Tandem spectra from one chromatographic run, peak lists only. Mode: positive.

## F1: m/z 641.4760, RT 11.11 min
```
166.030  5%,
195.007  4%,
243.219  4%,
279.228  5%,
307.262  4%,
338.177  5%,
347.271  5%,
542.245  4%,
547.503  4%,
607.462  5%,
625.436  4%,
638.409  5%,
638.465  6%,
638.519  4%,
639.372  4%,
639.452  25%,
639.537  9%,
641.473  100%
```

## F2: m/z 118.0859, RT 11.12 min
```
94.939  7%,
118.088  100%
```

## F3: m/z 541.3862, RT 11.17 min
```
175.079  2%,
191.070  2%,
199.114  1%,
217.068  2%,
221.155  1%,
234.127  1%,
290.191  3%,
301.214  2%,
321.236  2%,
329.247  2%,
387.413  2%,
448.316  1%,
523.388  2%,
538.397  4%,
538.531  2%,
539.341  11%,
539.364  11%,
541.387  100%
```

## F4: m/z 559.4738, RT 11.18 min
```
95.087  8%,
149.135  7%,
173.134  7%,
203.182  7%,
265.217  10%,
271.169  6%,
276.165  8%,
339.195  6%,
389.340  6%,
433.330  6%,
521.432  8%,
523.459  8%,
541.458  10%,
543.477  6%,
556.412  7%,
557.378  34%,
557.460  47%,
559.476  100%
```

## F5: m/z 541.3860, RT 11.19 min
```
149.057  2%,
151.115  2%,
163.080  2%,
192.083  1%,
203.138  2%,
205.087  2%,
234.088  1%,
247.123  1%,
262.155  4%,
341.982  1%,
490.601  1%,
527.412  1%,
538.286  1%,
538.406  2%,
539.328  6%,
539.376  7%,
539.439  2%,
541.386  100%
```

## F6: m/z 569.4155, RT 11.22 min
```
157.131  4%,
163.147  4%,
193.158  5%,
279.229  4%,
290.187  3%,
291.189  4%,
301.217  4%,
317.246  3%,
332.130  3%,
346.248  5%,
347.255  4%,
490.370  4%,
506.381  3%,
552.418  4%,
566.381  6%,
567.349  5%,
567.405  30%,
569.416  100%
```

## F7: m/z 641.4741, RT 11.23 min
```
151.111  4%,
219.142  3%,
233.160  2%,
275.165  3%,
279.230  4%,
316.197  2%,
319.221  2%,
346.248  3%,
347.256  3%,
360.234  2%,
365.190  2%,
381.284  2%,
547.499  3%,
625.479  5%,
638.453  7%,
638.525  2%,
639.462  21%,
641.473  100%
```

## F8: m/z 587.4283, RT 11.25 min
```
149.135  9%,
223.094  5%,
237.182  5%,
239.121  6%,
286.133  4%,
299.139  100%,
300.143  25%,
301.150  4%,
569.406  6%,
584.418  4%,
584.473  6%,
585.257  5%,
585.411  39%,
585.490  17%,
587.428  72%
```

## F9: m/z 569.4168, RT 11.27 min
```
79.053  4%,
97.063  4%,
104.080  4%,
133.085  4%,
175.153  6%,
219.174  8%,
220.103  4%,
275.165  5%,
288.173  6%,
318.217  4%,
391.318  4%,
476.381  6%,
518.039  5%,
532.454  4%,
551.402  16%,
555.631  5%,
567.404  66%,
569.418  100%
```

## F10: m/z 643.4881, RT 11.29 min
```
84.083  4%,
101.074  4%,
168.075  4%,
319.228  8%,
450.280  6%,
585.399  5%,
625.484  6%,
640.475  15%,
641.376  5%,
641.472  100%,
641.551  10%,
643.488  72%
```

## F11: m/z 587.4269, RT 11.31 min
```
161.133  4%,
193.192  4%,
225.103  5%,
236.102  4%,
299.138  90%,
300.146  18%,
301.148  6%,
307.260  5%,
319.231  4%,
335.217  4%,
377.309  4%,
448.446  4%,
555.546  4%,
584.257  6%,
584.429  11%,
585.411  44%,
585.483  19%,
587.429  100%
```

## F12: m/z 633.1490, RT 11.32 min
```
133.101  3%,
224.064  4%,
225.043  3%,
286.010  4%,
299.068  5%,
335.157  3%,
356.076  4%,
372.099  8%,
373.100  5%,
374.104  3%,
447.113  3%,
601.522  3%,
613.398  3%,
630.461  10%,
631.388  8%,
631.464  14%,
631.518  4%,
633.149  100%
```

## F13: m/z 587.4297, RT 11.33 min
```
98.106  6%,
212.093  6%,
271.137  6%,
299.139  100%,
299.234  5%,
300.153  11%,
301.152  5%,
347.300  6%,
437.340  5%,
473.404  5%,
573.460  6%,
584.304  5%,
584.435  22%,
585.153  6%,
585.265  9%,
585.412  63%,
585.487  24%,
587.424  95%
```

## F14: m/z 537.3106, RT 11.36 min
```
84.045  5%,
127.056  5%,
144.064  5%,
234.086  5%,
261.151  5%,
264.268  10%,
295.189  7%,
305.298  6%,
382.207  6%,
389.127  5%,
499.460  5%,
503.406  6%,
519.391  6%,
521.419  5%,
534.414  11%,
535.371  13%,
535.424  9%,
537.312  100%
```

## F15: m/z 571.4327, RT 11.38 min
```
163.077  5%,
204.084  8%,
279.003  9%,
279.229  8%,
290.188  7%,
329.250  7%,
346.264  8%,
348.270  8%,
443.358  6%,
461.361  6%,
551.415  5%,
553.428  9%,
557.461  6%,
568.408  7%,
569.324  9%,
569.415  100%,
569.485  8%,
571.432  76%
```

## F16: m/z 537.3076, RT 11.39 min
```
83.084  8%,
95.091  8%,
123.120  7%,
131.094  7%,
181.079  8%,
233.084  8%,
234.086  31%,
239.131  9%,
264.270  13%,
290.188  8%,
334.885  9%,
485.291  9%,
517.464  9%,
519.384  7%,
534.377  9%,
535.378  16%,
535.403  16%,
537.311  100%
```

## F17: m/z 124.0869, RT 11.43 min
```
116.976  4%,
124.086  100%
```

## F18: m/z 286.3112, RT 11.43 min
```
141.096  12%,
183.153  14%,
230.887  5%,
243.250  12%,
251.911  7%,
261.891  9%,
279.899  8%,
280.900  7%,
284.296  28%,
286.312  100%
```

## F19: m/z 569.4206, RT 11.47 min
```
104.046  8%,
123.109  5%,
138.056  5%,
177.101  6%,
180.111  5%,
253.990  4%,
277.239  5%,
302.216  6%,
318.208  8%,
346.247  6%,
394.404  5%,
415.321  7%,
552.424  7%,
566.430  6%,
567.377  18%,
567.406  20%,
567.480  8%,
569.418  100%
```

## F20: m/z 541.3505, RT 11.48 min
```
119.078  1%,
143.084  1%,
175.073  5%,
191.066  2%,
213.013  1%,
233.082  3%,
234.086  20%,
235.091  11%,
252.135  1%,
304.053  1%,
314.151  1%,
329.240  2%,
384.936  1%,
485.296  2%,
538.318  1%,
538.407  2%,
539.363  2%,
541.349  100%
```

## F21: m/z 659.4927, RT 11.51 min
```
185.157  13%,
268.080  10%,
335.223  12%,
361.246  10%,
383.316  10%,
439.204  13%,
496.266  12%,
539.498  14%,
601.434  13%,
608.436  11%,
641.491  16%,
655.484  11%,
656.499  23%,
656.535  35%,
657.380  12%,
657.464  100%,
657.538  98%,
659.483  88%
```

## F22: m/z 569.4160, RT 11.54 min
```
137.050  3%,
166.173  3%,
205.156  3%,
217.103  3%,
249.223  4%,
265.275  4%,
282.284  4%,
290.187  6%,
313.337  4%,
318.214  5%,
346.250  7%,
383.030  3%,
461.216  4%,
462.334  4%,
488.315  4%,
553.421  5%,
567.401  25%,
569.417  100%
```

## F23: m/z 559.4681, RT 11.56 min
```
119.088  10%,
167.105  12%,
251.085  10%,
265.223  11%,
337.252  12%,
475.392  10%,
542.480  14%,
543.472  22%,
544.405  10%,
545.495  21%,
556.392  19%,
556.432  14%,
557.291  11%,
557.336  25%,
557.365  27%,
557.413  23%,
557.455  62%,
559.467  100%
```

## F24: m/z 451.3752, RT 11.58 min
```
163.035  7%,
187.032  6%,
202.096  6%,
229.114  7%,
259.204  8%,
273.257  6%,
298.205  7%,
331.309  9%,
335.045  8%,
357.199  7%,
364.047  7%,
385.293  8%,
391.159  6%,
418.391  6%,
432.293  12%,
449.260  8%,
449.361  22%,
451.376  100%
```

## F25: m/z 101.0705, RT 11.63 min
```
97.011  10%,
101.070  100%
```

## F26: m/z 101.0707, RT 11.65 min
```
100.078  18%,
100.461  7%,
100.877  6%,
101.070  100%,
101.488  4%
```

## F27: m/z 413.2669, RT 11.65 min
```
93.074  7%,
109.098  17%,
121.098  9%,
156.143  7%,
184.069  13%,
212.074  8%,
215.185  7%,
302.307  6%,
329.018  7%,
347.133  8%,
372.196  11%,
375.030  6%,
393.359  6%,
395.362  12%,
409.929  7%,
411.320  14%,
411.376  18%,
413.270  100%
```

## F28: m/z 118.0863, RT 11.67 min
```
116.975  17%,
118.087  100%,
118.512  13%
```

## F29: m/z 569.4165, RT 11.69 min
```
101.070  19%,
109.096  6%,
149.125  5%,
158.966  5%,
204.085  7%,
245.150  5%,
262.153  5%,
271.066  5%,
282.275  6%,
283.283  8%,
316.200  8%,
449.321  5%,
498.292  5%,
498.762  5%,
522.141  6%,
549.421  5%,
567.398  18%,
569.414  100%
```

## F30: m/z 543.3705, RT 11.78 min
```
109.109  6%,
151.148  4%,
187.116  4%,
189.126  6%,
233.148  6%,
233.230  4%,
266.251  4%,
284.958  5%,
290.180  4%,
367.312  5%,
437.212  5%,
540.396  8%,
540.561  6%,
541.347  24%,
541.391  59%,
541.467  5%,
541.525  7%,
543.368  100%
```

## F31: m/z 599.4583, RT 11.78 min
```
80.024  3%,
135.114  3%,
181.125  4%,
189.126  3%,
267.278  3%,
297.241  4%,
306.204  3%,
323.189  3%,
482.836  3%,
487.375  3%,
581.446  5%,
583.474  4%,
596.391  4%,
596.433  7%,
596.494  3%,
597.446  62%,
597.539  3%,
599.464  100%
```

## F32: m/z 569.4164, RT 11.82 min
```
81.073  6%,
189.124  7%,
191.148  7%,
229.155  7%,
264.269  12%,
291.198  11%,
300.290  11%,
300.310  8%,
318.215  12%,
343.294  6%,
451.289  8%,
549.407  7%,
554.417  7%,
555.454  7%,
566.384  7%,
567.328  11%,
567.390  31%,
569.416  100%
```

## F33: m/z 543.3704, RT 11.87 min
```
119.014  3%,
124.047  3%,
137.127  3%,
233.084  3%,
234.087  11%,
235.101  4%,
290.184  3%,
371.297  4%,
397.288  3%,
456.313  3%,
466.371  3%,
487.293  4%,
523.413  3%,
527.406  3%,
540.532  5%,
541.345  6%,
541.384  15%,
543.365  100%
```

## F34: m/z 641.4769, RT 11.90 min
```
215.142  4%,
219.215  5%,
263.166  5%,
275.129  5%,
303.164  5%,
307.267  5%,
360.374  5%,
365.280  6%,
450.970  4%,
527.682  5%,
606.419  4%,
625.495  9%,
638.533  5%,
638.583  4%,
639.386  11%,
639.458  39%,
639.534  16%,
641.472  100%
```

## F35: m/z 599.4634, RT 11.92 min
```
189.123  5%,
231.213  4%,
252.123  3%,
259.172  4%,
277.175  3%,
290.184  3%,
296.162  3%,
301.253  3%,
319.216  4%,
329.216  4%,
485.407  4%,
498.273  4%,
545.256  4%,
581.457  4%,
585.467  4%,
596.448  10%,
597.446  37%,
599.459  100%
```

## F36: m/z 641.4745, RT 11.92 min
```
139.073  3%,
175.134  3%,
178.121  4%,
219.220  3%,
221.116  4%,
223.129  3%,
303.166  3%,
362.231  3%,
486.372  3%,
626.932  4%,
627.493  4%,
638.443  5%,
638.474  4%,
638.518  4%,
639.003  4%,
639.456  40%,
639.528  10%,
641.472  100%
```

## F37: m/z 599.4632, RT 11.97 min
```
111.089  4%,
147.123  4%,
161.091  4%,
177.162  4%,
275.267  4%,
277.215  4%,
279.242  6%,
293.106  5%,
301.113  5%,
302.209  4%,
317.228  4%,
417.384  4%,
541.353  4%,
579.447  5%,
583.470  6%,
596.432  8%,
597.446  51%,
599.464  100%
```

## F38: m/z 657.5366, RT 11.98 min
```
123.115  5%,
153.128  8%,
191.142  6%,
231.219  6%,
235.128  13%,
256.215  5%,
387.229  5%,
411.362  8%,
435.210  5%,
495.272  6%,
527.479  7%,
545.493  5%,
567.489  6%,
637.543  5%,
654.510  7%,
655.378  7%,
655.490  100%,
657.532  96%
```

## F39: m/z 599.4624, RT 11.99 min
```
97.102  6%,
193.159  6%,
245.152  6%,
295.200  4%,
307.260  7%,
320.226  6%,
323.259  4%,
348.229  4%,
421.371  4%,
579.424  6%,
583.471  7%,
585.489  5%,
596.430  22%,
596.493  8%,
596.604  6%,
597.446  58%,
597.530  7%,
599.459  100%
```

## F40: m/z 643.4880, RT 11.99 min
```
235.132  6%,
301.224  4%,
334.206  4%,
335.221  5%,
640.470  16%,
641.476  100%,
643.495  80%
```

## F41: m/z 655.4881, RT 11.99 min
```
174.136  4%,
245.221  4%,
279.234  6%,
280.243  7%,
319.270  4%,
335.145  5%,
452.778  4%,
485.385  4%,
527.477  5%,
591.354  4%,
597.428  4%,
617.549  4%,
637.541  4%,
640.737  4%,
652.414  4%,
652.478  11%,
653.488  20%,
655.492  100%
```

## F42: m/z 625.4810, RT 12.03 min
```
187.101  2%,
189.126  3%,
299.194  3%,
317.222  2%,
318.216  5%,
345.234  2%,
346.247  6%,
355.073  2%,
423.416  3%,
605.451  3%,
607.474  6%,
613.082  2%,
622.021  2%,
622.452  6%,
622.690  2%,
623.398  5%,
623.465  27%,
625.478  100%
```

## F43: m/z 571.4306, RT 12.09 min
```
155.108  5%,
259.238  5%,
263.241  5%,
282.269  5%,
291.159  4%,
295.191  6%,
318.216  8%,
551.481  5%,
553.418  9%,
555.434  9%,
555.469  5%,
557.452  9%,
568.412  9%,
568.582  7%,
569.412  75%,
569.498  10%,
569.583  9%,
571.433  100%
```

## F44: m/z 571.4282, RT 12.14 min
```
150.073  4%,
180.111  4%,
189.125  5%,
234.090  10%,
264.175  4%,
279.228  4%,
292.197  5%,
296.189  4%,
300.292  4%,
431.284  4%,
556.439  5%,
568.403  14%,
568.451  12%,
568.570  4%,
569.416  67%,
569.496  7%,
569.568  4%,
571.433  100%
```

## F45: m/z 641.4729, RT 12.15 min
```
101.070  3%,
129.058  4%,
189.162  4%,
215.183  5%,
245.077  4%,
301.214  4%,
313.220  4%,
332.180  5%,
346.253  4%,
348.295  4%,
415.326  4%,
522.342  4%,
623.456  3%,
625.500  4%,
638.436  5%,
639.453  19%,
639.534  11%,
641.473  100%
```

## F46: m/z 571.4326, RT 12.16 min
```
147.115  4%,
164.837  4%,
167.073  4%,
191.175  5%,
273.186  4%,
279.228  6%,
281.251  5%,
397.177  7%,
443.350  5%,
555.519  6%,
556.449  7%,
568.397  18%,
568.564  8%,
569.376  30%,
569.420  65%,
569.486  10%,
569.576  11%,
571.435  100%
```

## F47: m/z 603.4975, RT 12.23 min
```
81.069  26%,
109.105  29%,
131.084  25%,
133.098  22%,
151.151  27%,
279.230  42%,
297.244  22%,
307.271  36%,
333.291  23%,
419.392  35%,
583.472  36%,
585.488  62%,
586.492  23%,
587.498  30%,
600.425  37%,
600.468  57%,
601.478  100%,
603.493  93%
```

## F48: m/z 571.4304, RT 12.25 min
```
97.067  5%,
108.089  5%,
115.113  7%,
124.046  5%,
221.113  9%,
224.140  5%,
247.132  6%,
303.193  6%,
315.244  5%,
465.324  6%,
515.207  5%,
553.445  6%,
568.436  8%,
568.563  8%,
569.197  6%,
569.415  100%,
569.483  9%,
571.433  98%
```

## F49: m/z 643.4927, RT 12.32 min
```
101.072  3%,
175.118  3%,
207.142  3%,
236.943  3%,
254.966  4%,
332.200  3%,
361.240  4%,
362.222  3%,
363.249  5%,
425.342  3%,
521.544  4%,
627.482  4%,
640.424  4%,
640.498  3%,
640.547  5%,
640.938  4%,
641.477  43%,
643.488  100%
```

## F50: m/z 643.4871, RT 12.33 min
```
101.072  7%,
123.116  3%,
153.039  3%,
166.102  3%,
187.113  7%,
265.139  3%,
279.245  8%,
363.255  3%,
364.266  5%,
390.354  3%,
545.860  3%,
604.447  4%,
625.487  7%,
640.472  9%,
640.520  10%,
641.359  5%,
641.475  63%,
643.491  100%
```

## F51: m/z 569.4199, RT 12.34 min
```
123.874  7%,
147.079  4%,
190.997  4%,
191.106  6%,
192.120  4%,
205.187  4%,
209.139  4%,
262.155  11%,
263.163  4%,
283.277  4%,
291.178  4%,
438.046  4%,
525.472  4%,
566.215  4%,
566.420  11%,
566.504  4%,
567.445  30%,
569.418  100%
```

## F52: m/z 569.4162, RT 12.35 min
```
164.922  2%,
189.109  2%,
191.104  3%,
195.184  2%,
219.029  1%,
234.157  2%,
262.152  5%,
290.187  3%,
351.230  1%,
397.245  1%,
410.687  2%,
531.433  3%,
551.481  2%,
566.425  5%,
566.489  2%,
567.410  18%,
567.882  2%,
569.416  100%
```

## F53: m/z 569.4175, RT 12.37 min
```
123.107  2%,
180.111  2%,
189.126  2%,
190.134  4%,
191.106  7%,
233.117  3%,
247.119  3%,
262.152  2%,
282.292  2%,
290.186  5%,
291.237  2%,
292.212  2%,
315.183  2%,
330.256  2%,
566.415  6%,
566.493  3%,
567.424  7%,
569.418  100%
```

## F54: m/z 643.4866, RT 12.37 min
```
109.101  3%,
117.954  3%,
166.094  3%,
187.116  4%,
335.218  4%,
363.252  4%,
521.525  3%,
586.501  3%,
603.442  3%,
624.376  3%,
640.395  3%,
640.458  8%,
640.529  4%,
641.352  4%,
641.402  6%,
641.472  53%,
641.549  7%,
643.491  100%
```

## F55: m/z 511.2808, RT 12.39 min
```
109.103  7%,
142.939  100%,
147.113  5%,
155.009  5%,
202.101  6%,
212.953  5%,
256.259  5%,
259.169  5%,
263.208  5%,
271.846  10%,
319.272  8%,
459.351  9%,
490.443  7%,
493.311  6%,
508.550  18%,
508.590  6%,
509.538  7%,
511.275  14%
```

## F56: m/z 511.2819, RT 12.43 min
```
81.071  12%,
142.908  9%,
142.940  100%,
153.092  7%,
160.946  14%,
221.232  7%,
223.164  8%,
233.159  8%,
249.185  9%,
249.265  7%,
385.262  7%,
437.286  8%,
459.351  11%,
463.321  8%,
508.557  21%,
509.034  9%,
509.521  9%,
511.279  47%
```

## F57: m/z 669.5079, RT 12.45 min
```
117.057  3%,
169.128  3%,
207.133  4%,
221.118  3%,
267.130  5%,
275.158  4%,
277.177  4%,
291.156  8%,
291.191  8%,
293.181  3%,
362.249  4%,
368.392  3%,
531.445  3%,
666.432  5%,
666.481  13%,
667.489  30%,
667.680  5%,
669.506  100%
```

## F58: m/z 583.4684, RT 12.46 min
```
121.104  4%,
163.145  4%,
179.115  3%,
201.164  3%,
266.222  3%,
279.228  3%,
379.395  4%,
427.417  3%,
473.427  4%,
517.384  6%,
545.482  3%,
546.516  3%,
563.489  4%,
568.480  3%,
569.493  4%,
580.419  5%,
581.418  33%,
583.471  100%
```

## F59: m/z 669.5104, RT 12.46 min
```
119.088  6%,
121.100  7%,
157.808  5%,
207.132  5%,
236.131  4%,
253.096  4%,
253.132  4%,
254.157  4%,
264.167  5%,
291.154  6%,
291.196  5%,
331.261  6%,
360.219  9%,
513.482  4%,
611.493  5%,
666.475  7%,
667.496  36%,
669.507  100%
```

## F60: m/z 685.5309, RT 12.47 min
```
99.080  6%,
117.092  7%,
133.091  5%,
166.121  4%,
173.132  6%,
175.140  6%,
303.233  6%,
307.267  5%,
317.211  5%,
375.291  8%,
460.820  5%,
517.377  6%,
518.408  8%,
649.455  4%,
682.461  9%,
682.522  7%,
683.525  26%,
685.534  100%
```

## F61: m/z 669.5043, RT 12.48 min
```
122.102  4%,
135.115  5%,
177.095  5%,
208.138  7%,
223.126  5%,
243.208  4%,
263.157  6%,
269.143  4%,
290.233  4%,
307.223  6%,
319.140  4%,
363.245  5%,
653.507  5%,
666.483  12%,
666.549  5%,
667.404  6%,
667.485  38%,
669.503  100%
```

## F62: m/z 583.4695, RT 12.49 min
```
121.099  2%,
145.102  4%,
151.143  2%,
164.921  2%,
167.104  2%,
273.145  2%,
277.217  3%,
291.238  2%,
482.387  2%,
491.423  3%,
541.459  3%,
545.486  3%,
562.486  3%,
569.488  7%,
570.492  2%,
580.487  2%,
581.420  26%,
583.468  100%
```

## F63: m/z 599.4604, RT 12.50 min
```
81.072  5%,
107.085  7%,
159.907  5%,
189.123  7%,
301.249  5%,
307.260  9%,
318.220  5%,
324.209  5%,
413.339  7%,
489.401  5%,
495.361  4%,
582.415  5%,
583.425  5%,
585.493  5%,
596.419  6%,
596.890  5%,
597.449  96%,
599.463  100%
```

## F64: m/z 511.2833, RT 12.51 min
```
108.892  10%,
121.055  11%,
131.084  7%,
142.939  100%,
144.934  7%,
160.948  12%,
203.032  8%,
227.087  9%,
253.140  10%,
470.393  7%,
508.425  9%,
508.549  22%,
508.585  23%,
509.388  12%,
509.456  10%,
509.508  7%,
509.541  8%,
511.279  64%
```

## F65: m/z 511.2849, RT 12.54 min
```
119.086  4%,
140.066  6%,
142.937  100%,
256.266  10%,
301.000  8%,
329.240  6%,
355.292  5%,
377.145  4%,
379.172  7%,
392.327  9%,
429.425  5%,
490.183  7%,
497.443  7%,
498.106  8%,
508.553  16%
```

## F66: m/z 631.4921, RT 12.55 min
```
610.487  5%,
627.497  5%,
628.499  100%,
629.500  37%,
631.491  31%
```

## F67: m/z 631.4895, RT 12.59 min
```
610.486  6%,
627.496  6%,
628.501  100%,
629.507  37%,
631.494  25%
```

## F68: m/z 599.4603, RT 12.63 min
```
278.230  5%,
290.190  6%,
293.255  5%,
308.277  5%,
309.255  6%,
318.217  10%,
323.192  5%,
346.245  7%,
407.319  5%,
446.378  5%,
469.348  5%,
489.393  13%,
503.262  5%,
583.455  6%,
585.486  9%,
596.435  11%,
597.449  100%,
599.463  96%
```

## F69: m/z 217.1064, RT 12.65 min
```
216.122  24%,
216.919  8%,
217.101  100%
```

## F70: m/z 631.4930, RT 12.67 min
```
525.471  5%,
543.481  4%,
610.488  5%,
611.496  4%,
627.499  8%,
628.498  100%,
629.508  50%,
631.489  17%
```

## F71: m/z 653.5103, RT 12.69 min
```
134.108  4%,
178.104  5%,
191.099  7%,
319.224  6%,
329.253  5%,
344.231  5%,
348.261  5%,
349.235  5%,
541.971  6%,
597.416  5%,
600.423  5%,
615.529  5%,
635.512  6%,
636.534  5%,
650.490  17%,
651.341  5%,
651.495  99%,
653.510  100%
```

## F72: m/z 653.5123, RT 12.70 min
```
87.057  4%,
121.102  4%,
264.854  6%,
279.235  5%,
309.295  7%,
317.210  4%,
346.215  10%,
369.339  4%,
589.514  4%,
617.917  4%,
620.957  5%,
635.511  7%,
639.946  4%,
649.502  5%,
650.392  4%,
650.506  19%,
651.494  99%,
653.512  100%
```

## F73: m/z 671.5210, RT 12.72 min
```
151.113  3%,
205.119  2%,
207.138  3%,
263.164  3%,
287.845  3%,
303.232  2%,
331.190  2%,
331.258  3%,
339.194  3%,
347.255  5%,
362.218  3%,
609.084  2%,
667.484  3%,
668.483  10%,
669.410  8%,
669.507  52%,
671.520  100%
```

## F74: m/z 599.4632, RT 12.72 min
```
123.117  4%,
135.120  5%,
157.099  5%,
247.131  4%,
277.217  3%,
290.178  6%,
292.210  5%,
389.342  5%,
403.271  3%,
417.370  10%,
487.420  3%,
489.396  4%,
555.435  4%,
583.474  3%,
585.482  9%,
596.433  5%,
597.449  58%,
599.461  100%
```

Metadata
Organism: Mus musculus
Instrument: maXis
Preparation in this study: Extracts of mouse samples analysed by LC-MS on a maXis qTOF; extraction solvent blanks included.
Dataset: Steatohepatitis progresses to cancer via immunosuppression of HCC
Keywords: HCC, NAFLD, NASH
Repository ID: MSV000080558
